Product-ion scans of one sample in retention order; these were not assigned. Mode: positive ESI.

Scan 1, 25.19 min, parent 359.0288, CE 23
95.120 (90.7)
255.717 (85.4)
270.289 (100.0)
332.168 (85.6)

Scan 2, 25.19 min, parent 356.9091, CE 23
111.085 (100.0)
131.109 (80.4)
157.135 (83.8)
253.989 (91.7)
276.836 (84.4)

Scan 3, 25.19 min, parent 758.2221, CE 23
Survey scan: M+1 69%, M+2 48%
121.909 (3.3)
149.045 (8.0)
167.056 (9.7)
221.085 (15.8)
225.043 (11.2)
239.096 (14.1)
281.051 (30.2)
295.104 (10.3)
299.062 (100.0)
341.018 (9.6)
345.902 (3.7)
355.070 (46.1)
358.794 (3.3)
359.028 (35.6)
363.336 (3.3)
369.122 (3.6)
414.189 (4.3)
415.036 (38.5)
429.089 (62.7)
456.933 (3.9)
503.107 (55.9)
758.223 (6.4)

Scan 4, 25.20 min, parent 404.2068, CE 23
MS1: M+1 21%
69.913 (80.5)
88.978 (65.8)
249.996 (79.5)
305.703 (70.8)
354.940 (100.0)

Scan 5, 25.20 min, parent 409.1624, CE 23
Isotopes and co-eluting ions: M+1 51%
115.085 (18.0)
177.895 (17.2)
180.042 (18.4)
329.908 (24.1)
383.154 (17.0)
409.162 (100.0)

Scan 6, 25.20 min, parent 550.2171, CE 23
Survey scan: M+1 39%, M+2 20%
99.910 (91.4)
371.273 (98.2)
461.267 (100.0)
466.411 (89.3)

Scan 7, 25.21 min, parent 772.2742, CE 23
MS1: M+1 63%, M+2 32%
80.948 (100.0)
165.989 (66.0)
295.103 (86.9)
392.654 (70.7)

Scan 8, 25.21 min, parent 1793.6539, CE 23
163.395 (100.0)
218.488 (84.8)
269.790 (79.0)
296.513 (92.6)
513.747 (87.2)
819.335 (93.5)
1159.171 (86.7)
1731.892 (93.5)

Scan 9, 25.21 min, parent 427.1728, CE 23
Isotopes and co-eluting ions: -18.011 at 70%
203.085 (100.0)
203.833 (16.6)
349.861 (16.0)
389.957 (15.8)
427.173 (93.1)

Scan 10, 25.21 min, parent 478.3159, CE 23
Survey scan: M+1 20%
108.931 (55.6)
119.899 (52.3)
160.033 (55.4)
202.066 (100.0)
218.229 (56.8)

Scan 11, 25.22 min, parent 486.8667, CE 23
69.964 (90.1)
107.919 (98.6)
160.149 (100.0)
168.128 (84.0)
170.884 (95.1)
180.073 (87.7)

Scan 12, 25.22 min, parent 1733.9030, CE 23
160.156 (87.2)
162.339 (84.5)
168.129 (76.1)
318.841 (81.8)
743.921 (86.8)
846.996 (75.3)
877.275 (95.1)
1355.449 (100.0)
1403.615 (88.1)

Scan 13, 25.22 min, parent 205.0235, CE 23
88.978 (11.3)
104.121 (7.2)
107.062 (7.8)
118.835 (7.0)
145.077 (6.9)
205.023 (100.0)

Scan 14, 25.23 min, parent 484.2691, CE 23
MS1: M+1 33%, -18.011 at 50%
87.642 (80.7)
89.157 (79.1)
107.179 (84.5)
114.882 (86.5)
115.698 (100.0)
134.791 (86.2)
140.295 (98.3)
244.680 (91.1)
277.963 (87.6)
287.531 (95.0)

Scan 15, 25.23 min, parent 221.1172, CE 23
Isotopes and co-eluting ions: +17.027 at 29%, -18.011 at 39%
83.951 (7.0)
90.977 (32.9)
97.881 (6.2)
217.140 (6.0)
221.117 (100.0)

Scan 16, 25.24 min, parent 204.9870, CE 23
70.066 (8.8)
76.073 (8.9)
88.978 (15.7)
114.139 (8.1)
204.987 (100.0)

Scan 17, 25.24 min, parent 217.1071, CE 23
70.053 (26.1)
92.938 (24.6)
137.142 (25.3)
155.071 (31.0)
158.884 (26.5)
217.107 (100.0)

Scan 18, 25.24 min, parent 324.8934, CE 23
56.055 (91.5)
60.040 (100.0)
61.912 (98.1)
197.804 (92.8)
234.816 (90.4)

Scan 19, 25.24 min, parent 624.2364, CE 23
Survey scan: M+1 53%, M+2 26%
100.093 (52.8)
176.910 (52.2)
180.117 (50.8)
185.129 (58.7)
221.085 (88.9)
239.094 (100.0)
240.951 (53.9)

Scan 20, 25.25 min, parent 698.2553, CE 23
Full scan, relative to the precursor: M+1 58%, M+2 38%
91.092 (30.2)
92.909 (32.7)
103.093 (35.5)
239.095 (92.0)
295.103 (100.0)
299.063 (41.7)
369.121 (77.0)
482.783 (34.4)
563.299 (41.4)

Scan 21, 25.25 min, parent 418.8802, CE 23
61.933 (53.7)
124.855 (53.3)
141.021 (45.7)
202.066 (100.0)
205.085 (51.7)
282.906 (58.3)

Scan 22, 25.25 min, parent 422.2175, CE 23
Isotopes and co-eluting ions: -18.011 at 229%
111.062 (94.5)
213.811 (92.7)
390.030 (84.7)
405.705 (100.0)

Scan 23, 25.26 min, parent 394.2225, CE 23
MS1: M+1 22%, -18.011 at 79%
88.978 (100.0)
232.160 (71.9)
259.136 (58.6)
369.678 (79.2)

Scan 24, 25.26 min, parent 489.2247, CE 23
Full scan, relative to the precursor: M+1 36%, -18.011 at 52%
63.968 (5.3)
68.997 (5.5)
70.902 (5.3)
78.928 (5.3)
100.015 (5.0)
105.021 (4.9)
170.791 (5.2)
489.224 (100.0)

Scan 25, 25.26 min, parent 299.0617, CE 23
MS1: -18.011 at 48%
81.054 (89.8)
89.973 (96.4)
299.063 (100.0)

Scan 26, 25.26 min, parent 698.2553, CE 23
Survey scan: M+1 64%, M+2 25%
99.985 (85.3)
176.053 (90.4)
230.881 (100.0)
284.333 (82.3)
552.709 (81.3)

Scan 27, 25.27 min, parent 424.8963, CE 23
88.124 (92.9)
227.144 (92.9)
267.711 (96.8)
377.750 (100.0)

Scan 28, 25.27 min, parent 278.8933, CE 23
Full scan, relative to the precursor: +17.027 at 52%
52.963 (81.3)
117.864 (93.0)
121.990 (100.0)
200.028 (90.3)
228.935 (95.3)

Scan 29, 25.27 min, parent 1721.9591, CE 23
173.843 (49.6)
178.102 (42.4)
232.951 (47.1)
261.627 (46.5)
416.814 (61.6)
638.506 (48.8)
694.303 (49.6)
729.761 (46.8)
736.019 (53.3)
745.884 (43.9)
766.136 (40.9)
787.601 (44.2)
835.673 (45.8)
1234.752 (46.4)
1721.960 (100.0)

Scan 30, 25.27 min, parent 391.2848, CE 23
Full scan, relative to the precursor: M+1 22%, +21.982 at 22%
59.761 (95.8)
64.458 (98.4)
64.755 (87.2)
76.659 (89.2)
118.262 (84.0)
120.767 (100.0)
131.802 (89.2)
221.325 (84.9)
256.478 (96.9)
318.594 (84.5)

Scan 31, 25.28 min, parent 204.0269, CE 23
110.916 (15.3)
139.933 (15.3)
200.245 (14.9)
204.027 (100.0)

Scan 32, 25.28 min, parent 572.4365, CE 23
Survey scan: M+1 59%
90.024 (51.0)
116.853 (53.1)
131.085 (58.7)
155.846 (54.1)
202.066 (100.0)
213.981 (51.2)
229.212 (57.1)
450.727 (56.2)
482.269 (56.0)

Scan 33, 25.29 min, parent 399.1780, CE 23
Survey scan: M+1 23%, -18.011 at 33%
58.953 (2.4)
64.977 (2.6)
140.165 (2.2)
148.907 (2.3)
386.062 (2.5)
399.178 (100.0)

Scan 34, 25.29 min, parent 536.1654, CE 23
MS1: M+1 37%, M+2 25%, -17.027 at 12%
77.076 (22.0)
148.012 (22.3)
281.051 (34.2)
299.042 (20.0)
299.060 (100.0)
415.036 (53.2)

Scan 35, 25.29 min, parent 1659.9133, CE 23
235.826 (79.7)
455.780 (99.7)
708.734 (89.0)
813.037 (92.4)
987.668 (100.0)

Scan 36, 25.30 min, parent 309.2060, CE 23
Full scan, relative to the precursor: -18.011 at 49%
77.033 (100.0)
83.119 (80.4)
101.008 (84.4)
105.126 (72.8)
187.790 (74.0)

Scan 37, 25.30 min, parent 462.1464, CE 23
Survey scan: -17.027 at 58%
56.979 (79.2)
130.940 (100.0)
153.834 (94.2)
189.840 (82.4)
386.978 (91.6)
401.778 (82.5)

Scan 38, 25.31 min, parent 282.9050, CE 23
122.846 (73.0)
232.928 (100.0)
240.939 (66.6)

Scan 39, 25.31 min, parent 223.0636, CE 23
58.391 (8.7)
67.865 (7.6)
69.673 (8.0)
73.821 (8.2)
137.613 (8.3)
202.066 (13.2)
211.475 (10.2)
223.063 (100.0)

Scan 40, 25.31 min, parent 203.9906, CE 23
88.978 (14.4)
139.139 (12.1)
152.164 (11.6)
203.990 (100.0)

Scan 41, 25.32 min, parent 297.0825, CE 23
66.903 (100.0)
179.119 (82.7)
213.836 (84.8)
214.032 (91.5)
240.866 (85.1)

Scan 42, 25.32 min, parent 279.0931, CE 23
105.039 (17.7)
110.931 (22.1)
181.888 (19.8)
203.085 (100.0)
279.093 (76.0)

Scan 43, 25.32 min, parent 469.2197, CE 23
51.052 (23.4)
68.100 (25.9)
288.732 (23.8)
349.371 (24.8)
469.220 (100.0)

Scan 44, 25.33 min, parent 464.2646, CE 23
78.041 (99.9)
80.013 (77.8)
115.065 (83.1)
200.231 (100.0)
226.105 (90.9)
359.411 (88.4)

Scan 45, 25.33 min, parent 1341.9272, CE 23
171.169 (82.9)
223.169 (79.2)
232.178 (100.0)
286.954 (95.7)
1080.598 (88.0)

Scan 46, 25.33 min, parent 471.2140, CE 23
100.350 (23.3)
102.628 (25.9)
341.875 (26.2)
365.676 (29.7)
471.214 (100.0)

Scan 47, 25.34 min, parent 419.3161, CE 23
58.038 (81.5)
60.069 (76.3)
111.053 (83.2)
273.842 (73.3)
350.892 (100.0)

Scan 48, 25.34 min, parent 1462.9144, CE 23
420.831 (87.7)
490.863 (93.0)
509.750 (100.0)
518.910 (81.3)
528.843 (87.1)
563.089 (91.4)

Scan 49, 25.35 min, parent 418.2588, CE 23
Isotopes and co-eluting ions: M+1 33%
62.898 (95.2)
65.891 (92.7)
68.974 (99.5)
123.074 (98.1)
157.842 (97.4)
163.153 (98.8)
192.968 (100.0)
220.216 (99.4)
233.166 (91.2)

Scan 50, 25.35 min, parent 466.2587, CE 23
97.863 (100.0)
98.915 (77.2)
351.126 (94.8)
409.071 (92.0)

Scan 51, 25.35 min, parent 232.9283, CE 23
66.965 (88.2)
109.008 (100.0)
187.162 (80.7)

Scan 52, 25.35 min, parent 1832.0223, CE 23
175.545 (77.2)
175.915 (86.4)
198.710 (72.2)
200.826 (78.8)
260.826 (98.5)
300.181 (85.8)
601.726 (74.6)
629.581 (87.1)
642.578 (77.1)
707.730 (75.1)
741.536 (81.2)
1071.617 (100.0)
1502.694 (92.9)

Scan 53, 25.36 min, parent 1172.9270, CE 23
155.660 (91.0)
191.287 (95.6)
267.023 (77.8)
465.578 (100.0)
978.223 (89.6)
1079.922 (93.7)

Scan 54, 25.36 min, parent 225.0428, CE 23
68.977 (36.9)
102.116 (29.5)
112.866 (37.4)
180.130 (35.2)
225.043 (100.0)

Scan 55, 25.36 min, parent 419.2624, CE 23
57.054 (44.5)
175.994 (46.7)
190.982 (44.8)
282.906 (58.9)
350.153 (49.1)
350.893 (100.0)

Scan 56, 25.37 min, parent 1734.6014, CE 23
185.950 (84.5)
218.008 (76.7)
219.321 (92.3)
247.809 (87.6)
296.004 (84.3)
332.926 (84.8)
373.394 (82.9)
565.357 (81.2)
895.491 (100.0)
1165.932 (83.4)
1237.356 (84.3)

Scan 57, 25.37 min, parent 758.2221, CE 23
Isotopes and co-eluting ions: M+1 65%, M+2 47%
149.045 (5.9)
167.056 (10.3)
168.010 (2.9)
202.089 (5.8)
221.085 (10.4)
225.044 (11.1)
239.095 (23.4)
281.051 (28.3)
295.103 (4.8)
299.062 (100.0)
341.018 (8.8)
355.070 (40.8)
359.029 (32.1)
415.037 (34.8)
429.089 (59.7)
430.092 (3.3)
503.108 (56.1)
758.217 (4.5)

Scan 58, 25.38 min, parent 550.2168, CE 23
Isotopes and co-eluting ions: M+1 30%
69.937 (74.1)
175.128 (80.5)
260.995 (82.5)
292.126 (81.1)
411.063 (79.2)
527.528 (100.0)
530.264 (86.0)

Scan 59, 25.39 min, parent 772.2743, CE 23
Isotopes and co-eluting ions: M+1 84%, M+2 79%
84.054 (100.0)
84.915 (71.5)
85.684 (75.3)
104.217 (81.3)
139.737 (75.0)
170.295 (70.6)
181.541 (81.2)
260.347 (89.8)
262.405 (80.4)
637.425 (84.8)

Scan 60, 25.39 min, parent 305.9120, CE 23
54.952 (82.7)
56.477 (78.2)
59.398 (90.4)
62.618 (79.2)
62.669 (75.5)
99.686 (79.8)
109.207 (76.6)
110.723 (79.4)
184.489 (81.3)
197.120 (100.0)

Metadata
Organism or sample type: Homo sapiens
MS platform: Thermo Orbitrap Exploris 240
Preparation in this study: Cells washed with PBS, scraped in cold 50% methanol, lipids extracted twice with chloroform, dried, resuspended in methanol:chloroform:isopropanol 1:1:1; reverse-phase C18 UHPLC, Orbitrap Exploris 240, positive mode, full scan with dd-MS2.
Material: cultured fibroblast cells
Strain: HFF-hTERT fibroblasts
Time: 72 hours post infection
Treatment: mock infection
Run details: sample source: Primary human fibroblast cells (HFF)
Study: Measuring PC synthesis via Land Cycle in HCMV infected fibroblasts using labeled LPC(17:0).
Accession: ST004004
